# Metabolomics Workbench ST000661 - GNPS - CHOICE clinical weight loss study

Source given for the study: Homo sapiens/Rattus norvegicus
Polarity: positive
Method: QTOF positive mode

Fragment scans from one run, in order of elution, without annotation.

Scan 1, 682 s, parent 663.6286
99.115:1 123.120:1 239.235:1 383.139:1 439.205:2 495.265:8 551.326:8 571.572:1 607.391:11 663.627:100

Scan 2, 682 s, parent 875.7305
263.237:3 575.504:54 576.507:91 577.519:50 578.522:83 601.519:51 602.523:100 603.534:4 604.538:7 858.761:21

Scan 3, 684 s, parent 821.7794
521.455:25 522.459:40 523.471:46 524.475:79 547.471:48 548.475:94 550.490:10 575.501:45 576.506:100 604.537:31

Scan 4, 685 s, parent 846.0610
546.459:8 547.472:55 548.475:100 550.490:4 574.491:6 589.481:5 599.504:23 600.506:66 602.521:7 828.715:38

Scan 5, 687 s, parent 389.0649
116.969:35 134.979:5 152.990:3 195.037:100 329.007:2 371.055:17 389.066:5

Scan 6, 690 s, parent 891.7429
578.522:14 589.518:13 590.523:20 591.533:58 592.538:100 593.551:15 594.552:17 603.530:40 604.536:64 618.551:26

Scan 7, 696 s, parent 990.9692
576.505:36 604.539:69 605.541:58 688.632:32 689.638:58 690.645:71 691.650:100 692.660:56 693.667:62 717.666:41

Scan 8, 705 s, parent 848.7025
263.237:2 313.274:1 547.471:4 549.487:24 551.503:45 573.688:1 575.503:100 577.518:9 603.533:13 831.743:2

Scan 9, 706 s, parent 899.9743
578.523:3 599.503:32 600.507:63 601.519:54 602.522:100 603.534:3 604.537:4 864.753:4 882.762:47 896.929:3

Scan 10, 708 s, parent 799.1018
217.018:51 393.036:2 411.046:100 524.477:4 525.476:5 553.508:3 587.059:7 605.074:26 781.089:2 799.108:11

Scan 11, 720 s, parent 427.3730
149.095:25 165.093:83 177.097:32 185.115:100 195.036:34 217.022:51 231.136:52 232.986:63 409.352:28 410.192:35

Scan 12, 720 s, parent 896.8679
263.237:3 337.275:2 575.502:6 597.487:6 599.503:100 601.517:7 861.732:3 879.744:36 893.920:2 896.872:2

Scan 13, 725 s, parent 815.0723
324.905:3 427.013:53 445.021:8 495.440:4 601.102:4 603.030:100 621.039:92 797.018:4 797.053:52 815.072:37

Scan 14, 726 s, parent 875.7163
575.503:51 576.506:93 577.518:48 578.521:77 601.519:49 602.521:100 603.534:3 604.535:7 840.753:3 858.760:19

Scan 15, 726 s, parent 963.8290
577.521:2 578.523:2 664.631:4 689.641:2 690.646:4 878.730:5 881.753:5 903.738:3 905.755:8 963.833:100

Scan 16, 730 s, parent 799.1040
217.018:57 411.047:100 524.475:4 525.478:5 552.506:2 553.507:2 587.055:6 605.075:27 781.084:3 799.101:11

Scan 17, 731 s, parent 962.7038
577.519:22 604.539:15 605.545:22 661.606:16 662.616:15 663.625:50 689.640:35 877.724:100 880.741:47 904.748:38

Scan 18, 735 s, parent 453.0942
217.018:39 258.256:1 259.065:100 453.093:27

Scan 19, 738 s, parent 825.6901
523.471:1 524.476:2 551.501:22 552.506:41 569.455:1 579.530:1 580.535:2 597.485:1 823.086:1 825.694:100

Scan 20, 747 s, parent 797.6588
495.439:1 496.445:1 517.421:1 523.472:9 524.475:16 551.503:4 552.506:9 580.532:1 795.122:1 797.657:100

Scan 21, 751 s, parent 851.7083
549.488:1 550.491:2 551.503:9 552.507:17 553.508:1 576.505:1 577.519:19 578.522:37 606.552:1 851.710:100

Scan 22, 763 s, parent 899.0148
263.237:3 339.289:2 577.518:3 599.504:70 600.506:6 601.518:100 603.533:5 863.748:4 881.759:43 895.932:3

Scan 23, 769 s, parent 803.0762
217.019:3 350.991:1 377.064:3 393.036:100 433.022:1 609.047:37 803.072:41

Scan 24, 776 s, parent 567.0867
195.036:25 196.039:16 197.041:11 329.009:9 330.012:10 331.014:11 371.055:40 372.058:60 373.060:100 567.086:18

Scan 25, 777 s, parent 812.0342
339.886:1 441.987:11 515.902:4 531.899:2 533.911:1 575.961:4 617.177:1 618.006:100 618.181:3 812.033:27

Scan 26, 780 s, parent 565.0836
116.969:3 195.036:27 268.950:4 295.002:1 310.996:6 329.007:15 353.044:3 369.889:1 371.055:100 565.082:8

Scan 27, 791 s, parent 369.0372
116.968:23 128.968:7 132.963:5 156.999:8 193.020:20 195.037:41 308.980:11 326.991:29 351.031:14 369.039:100

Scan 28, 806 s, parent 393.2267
116.969:21 149.023:100 167.034:11 195.036:73 199.146:15 232.983:18 310.161:11 332.930:12 352.043:11 376.260:20

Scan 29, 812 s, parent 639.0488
116.969:8 152.990:1 195.036:100 371.054:22 389.068:12 445.015:10 612.031:6 639.046:40

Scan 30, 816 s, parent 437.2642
59.063:47 59.071:11 116.966:15 195.037:65 232.984:13 256.964:96 316.980:19 355.086:26 376.926:11 437.259:100

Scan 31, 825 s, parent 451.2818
59.063:22 59.070:13 116.968:19 143.157:9 195.035:50 214.956:15 232.981:8 304.865:7 306.879:9 390.972:100
